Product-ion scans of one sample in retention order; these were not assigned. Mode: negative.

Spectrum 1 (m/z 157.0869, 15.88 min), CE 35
59.0135 999

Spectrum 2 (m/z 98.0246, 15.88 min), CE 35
50.5972 999 / 52.2727 822 / 57.4190 740 / 65.1659 892 / 75.3855 882 / 81.2434 884

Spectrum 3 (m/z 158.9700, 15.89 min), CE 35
59.0135 999 / 60.0167 30 / 61.0176 46 / 108.1487 16

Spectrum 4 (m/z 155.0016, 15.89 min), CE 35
59.0135 999 / 76.9695 18

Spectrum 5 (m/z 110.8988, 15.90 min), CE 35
72.4650 965 / 97.1898 999

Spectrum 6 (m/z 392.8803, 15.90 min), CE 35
54.9078 216 / 59.0134 999 / 107.9167 242 / 159.0523 221 / 236.2811 217 / 237.8924 233

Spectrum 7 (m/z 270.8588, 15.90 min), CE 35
51.0524 615 / 59.0134 999 / 77.9907 658 / 84.0912 593 / 204.1966 718

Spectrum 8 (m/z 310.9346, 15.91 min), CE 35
54.0196 388 / 57.9275 336 / 59.0134 999 / 73.9147 320 / 120.0461 389 / 183.0126 377 / 197.1808 362

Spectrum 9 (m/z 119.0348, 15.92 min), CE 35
59.0135 999

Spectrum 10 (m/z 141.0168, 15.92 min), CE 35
59.0135 999 / 78.9185 11

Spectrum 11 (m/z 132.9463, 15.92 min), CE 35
59.0135 999 / 65.9028 168 / 90.1068 159 / 126.1133 168

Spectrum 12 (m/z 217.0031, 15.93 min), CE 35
59.0135 999 / 83.0965 45 / 145.8848 52 / 174.9918 202 / 217.0022 77

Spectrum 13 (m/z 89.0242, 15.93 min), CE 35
79.9223 404 / 89.0239 999

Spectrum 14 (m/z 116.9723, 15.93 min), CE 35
51.2251 411 / 57.2955 382 / 59.0135 999 / 59.1131 371 / 59.8793 396 / 60.4718 451 / 60.6936 408 / 61.0107 411 / 63.3407 388 / 64.7869 477 / 65.6268 472 / 69.7850 396 / 73.0290 832 / 77.8540 432 / 83.1982 414 / 110.1870 412

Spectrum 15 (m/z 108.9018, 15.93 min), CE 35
51.1599 735 / 54.1461 722 / 60.0596 867 / 60.5015 999 / 72.7250 778 / 73.7720 731 / 77.0023 767 / 95.6001 766

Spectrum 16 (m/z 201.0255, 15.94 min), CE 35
53.3202 117 / 57.9337 107 / 59.0135 999 / 60.4950 122 / 69.2568 112 / 77.7258 104 / 109.7729 119

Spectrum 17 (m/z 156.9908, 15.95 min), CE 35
59.0135 999

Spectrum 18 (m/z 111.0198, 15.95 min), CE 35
60.4274 389 / 70.7320 440 / 73.2097 478 / 79.7675 432 / 86.4495 464 / 91.0311 502 / 93.0694 479 / 111.0196 999

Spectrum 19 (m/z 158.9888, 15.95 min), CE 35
59.0135 999 / 60.0167 29 / 61.0177 39 / 62.9958 20 / 94.9622 17 / 125.9393 18

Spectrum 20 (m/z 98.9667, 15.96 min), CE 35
53.0212 226 / 59.0135 359 / 60.9927 999 / 75.9361 284 / 91.1005 232

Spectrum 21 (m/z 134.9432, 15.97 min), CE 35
59.0134 999 / 95.9230 346

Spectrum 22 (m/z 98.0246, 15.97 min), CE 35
52.5141 931 / 60.7093 850 / 63.2077 836 / 65.3715 951 / 78.0545 847 / 98.0240 999

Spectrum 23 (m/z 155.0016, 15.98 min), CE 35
59.0135 999 / 76.9696 12

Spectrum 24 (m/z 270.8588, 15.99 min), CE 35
59.0134 999 / 73.1019 883 / 104.0736 771 / 199.1423 840 / 228.1832 851 / 259.2304 878

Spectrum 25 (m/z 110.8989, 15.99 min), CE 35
71.0895 999 / 76.9315 909 / 95.0691 957 / 98.0978 960

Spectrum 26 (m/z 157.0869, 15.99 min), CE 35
59.0135 999

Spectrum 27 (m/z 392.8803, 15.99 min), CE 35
59.0134 999 / 72.9341 210 / 74.0219 205 / 89.1011 326 / 132.0377 248 / 140.8947 237

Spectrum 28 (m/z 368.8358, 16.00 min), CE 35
52.8177 625 / 55.5290 756 / 57.4926 557 / 61.9153 606 / 63.2399 618 / 67.8752 605 / 71.2636 634 / 75.3669 739 / 91.8026 636 / 108.7463 667 / 110.6145 689 / 132.9463 999 / 156.3815 790 / 157.3860 755

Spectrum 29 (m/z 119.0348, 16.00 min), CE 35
59.0135 999

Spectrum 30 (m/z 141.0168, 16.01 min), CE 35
59.0135 999 / 78.9183 14

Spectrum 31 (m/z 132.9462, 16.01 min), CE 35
51.6975 140 / 59.0134 999 / 61.7247 152 / 62.7082 147 / 63.4057 165 / 71.0134 176 / 75.9546 157 / 92.2090 146 / 103.3641 175 / 111.7676 137

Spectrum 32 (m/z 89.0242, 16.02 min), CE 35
74.5584 565 / 89.0239 999

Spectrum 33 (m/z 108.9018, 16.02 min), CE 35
56.3932 974 / 58.8200 741 / 60.2094 736 / 76.8206 906 / 86.6916 999

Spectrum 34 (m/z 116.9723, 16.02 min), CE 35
58.0823 345 / 59.0134 999 / 73.0291 481 / 75.0083 370

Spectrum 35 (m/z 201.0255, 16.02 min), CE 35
59.0135 999 / 79.9147 119 / 83.8971 107 / 93.0891 107 / 129.8631 106 / 174.8661 122

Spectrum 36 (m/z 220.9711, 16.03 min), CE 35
59.0134 999 / 166.0720 532 / 166.9825 571

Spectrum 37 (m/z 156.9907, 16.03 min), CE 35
59.0135 999

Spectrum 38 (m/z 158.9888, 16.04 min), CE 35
59.0135 999 / 60.0168 26 / 61.0177 40 / 111.0768 19

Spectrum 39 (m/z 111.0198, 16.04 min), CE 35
55.1200 459 / 68.5354 462 / 70.1020 465 / 88.3551 545 / 93.1909 545 / 101.6017 558 / 111.0195 999

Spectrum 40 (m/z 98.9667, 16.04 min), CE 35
59.0133 352 / 60.9926 999 / 73.9802 251 / 77.8892 234 / 94.9652 226 / 96.9462 219

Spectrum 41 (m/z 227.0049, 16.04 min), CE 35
59.0135 999 / 148.9727 82 / 166.9833 219

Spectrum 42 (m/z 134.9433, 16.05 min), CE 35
59.0133 999 / 60.9215 376 / 99.9255 870 / 122.0531 436

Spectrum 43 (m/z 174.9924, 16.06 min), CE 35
59.0135 999 / 133.1591 218 / 150.0091 242 / 150.0153 245 / 154.8615 220

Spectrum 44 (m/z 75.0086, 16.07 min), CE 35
54.1864 410 / 64.7409 459 / 65.0872 371 / 68.2352 419 / 71.9196 461 / 75.0083 999

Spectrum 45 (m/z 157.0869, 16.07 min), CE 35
59.0135 999

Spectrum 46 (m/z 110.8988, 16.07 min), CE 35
55.4535 999 / 88.9110 887 / 91.7103 939 / 105.3183 854

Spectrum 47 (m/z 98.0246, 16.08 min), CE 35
66.9340 818 / 75.9544 953 / 78.9586 856 / 88.8876 814 / 98.0242 999

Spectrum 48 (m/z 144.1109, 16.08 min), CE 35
58.3716 816 / 58.7028 711 / 59.0134 999 / 60.1558 694 / 61.9879 932 / 74.3655 909 / 78.9447 825 / 99.7375 706 / 109.5417 808 / 116.5940 805 / 119.2476 843 / 129.2513 668

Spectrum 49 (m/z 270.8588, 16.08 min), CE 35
56.9653 953 / 107.1017 999 / 177.0743 948 / 218.7816 921

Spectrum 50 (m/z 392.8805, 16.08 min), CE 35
59.0135 999 / 66.0644 191 / 129.0212 237 / 141.0157 348 / 156.9902 442 / 201.8466 227 / 248.1878 216

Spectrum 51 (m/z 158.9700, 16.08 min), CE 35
59.0135 999 / 60.0168 25 / 61.0176 64 / 124.9500 16 / 134.9728 17

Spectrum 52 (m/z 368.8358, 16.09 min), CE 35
63.0704 687 / 124.9859 764 / 127.0861 814 / 141.9662 675 / 147.8551 891 / 150.0067 980 / 223.8957 698 / 238.8734 812 / 251.1227 999 / 349.4105 807

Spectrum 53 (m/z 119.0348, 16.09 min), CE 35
59.0135 999

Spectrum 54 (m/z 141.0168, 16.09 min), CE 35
59.0135 999 / 78.9183 15

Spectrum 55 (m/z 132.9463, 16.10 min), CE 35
52.1301 144 / 52.2202 148 / 55.1994 144 / 55.7773 144 / 58.8178 145 / 59.0135 999 / 118.9663 166

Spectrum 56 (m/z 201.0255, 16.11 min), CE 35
57.9581 152 / 59.0135 999 / 66.0792 124 / 74.9408 124 / 112.8773 131

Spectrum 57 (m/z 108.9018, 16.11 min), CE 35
75.8806 916 / 86.9963 999 / 87.5227 853

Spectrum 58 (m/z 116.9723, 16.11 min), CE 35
57.0204 399 / 59.0134 999 / 59.9268 409 / 64.9800 395 / 73.0291 434 / 75.0083 597 / 93.0913 496 / 99.9255 813 / 111.1297 459

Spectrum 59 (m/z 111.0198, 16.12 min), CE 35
58.3433 365 / 63.8432 415 / 64.4329 404 / 71.6165 344 / 71.7896 379 / 84.5843 400 / 111.0196 999

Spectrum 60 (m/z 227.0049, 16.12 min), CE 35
59.0135 999 / 148.9725 122 / 166.9832 285 / 169.2000 52

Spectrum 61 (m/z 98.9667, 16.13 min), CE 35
53.6609 263 / 59.1384 293 / 60.9927 999 / 66.4064 278 / 68.9948 239 / 70.5382 289

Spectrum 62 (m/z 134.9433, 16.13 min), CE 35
51.5146 482 / 53.0869 443 / 59.0134 999 / 72.5058 514

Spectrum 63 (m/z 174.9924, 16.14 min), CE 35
59.0135 999 / 76.0248 162 / 89.9673 162 / 131.0668 174

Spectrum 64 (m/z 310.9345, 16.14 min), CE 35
56.0270 260 / 59.0134 999 / 73.0498 309 / 203.1112 261 / 226.1950 236 / 270.2200 345

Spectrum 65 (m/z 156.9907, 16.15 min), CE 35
59.0135 999

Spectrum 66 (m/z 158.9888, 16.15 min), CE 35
59.0135 999 / 60.0168 34 / 60.9928 20 / 61.0177 38 / 105.0411 18 / 135.8807 19

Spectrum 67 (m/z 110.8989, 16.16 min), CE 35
50.3054 808 / 53.8060 920 / 58.4230 999 / 98.7027 859 / 105.9946 944

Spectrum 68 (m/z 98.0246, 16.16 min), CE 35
51.5511 904 / 51.8600 835 / 53.2862 830 / 60.4151 999 / 73.4820 879 / 77.7336 947 / 88.5463 918 / 90.4007 912 / 98.0242 827

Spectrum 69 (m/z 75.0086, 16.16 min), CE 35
57.8556 472 / 59.2724 461 / 59.2741 439 / 61.4091 390 / 70.1833 438 / 75.0083 999

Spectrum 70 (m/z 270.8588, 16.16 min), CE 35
53.2378 243 / 53.2723 249 / 54.5208 240 / 66.6058 238 / 69.2702 249 / 71.0188 236 / 72.6744 236 / 75.5857 266 / 77.5946 253 / 78.7955 253 / 85.7813 230 / 104.1525 262 / 129.2127 257 / 154.3441 256 / 163.0993 277 / 173.5434 999 / 175.6078 258

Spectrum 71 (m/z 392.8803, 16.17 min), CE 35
59.0134 999 / 66.9493 193 / 85.0436 242 / 156.9903 340 / 178.1311 228 / 265.3168 238

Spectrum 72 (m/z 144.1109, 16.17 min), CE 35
54.0562 513 / 61.9879 999 / 76.8728 596 / 108.1398 531 / 142.1043 477

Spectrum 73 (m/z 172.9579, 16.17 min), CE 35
54.1881 290 / 58.7474 312 / 62.7371 307 / 77.2946 338 / 95.4588 271 / 96.4577 331 / 154.9467 999 / 164.3303 315

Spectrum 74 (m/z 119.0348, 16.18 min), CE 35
59.0135 999

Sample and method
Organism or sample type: Vibrio cholerae
Acquired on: Thermo Fusion Orbitrap
Sample: method: hilic neg; strain: N16961 background; material: bacterial cells; sample source: Bacterial origin; factor: mutanat
Study: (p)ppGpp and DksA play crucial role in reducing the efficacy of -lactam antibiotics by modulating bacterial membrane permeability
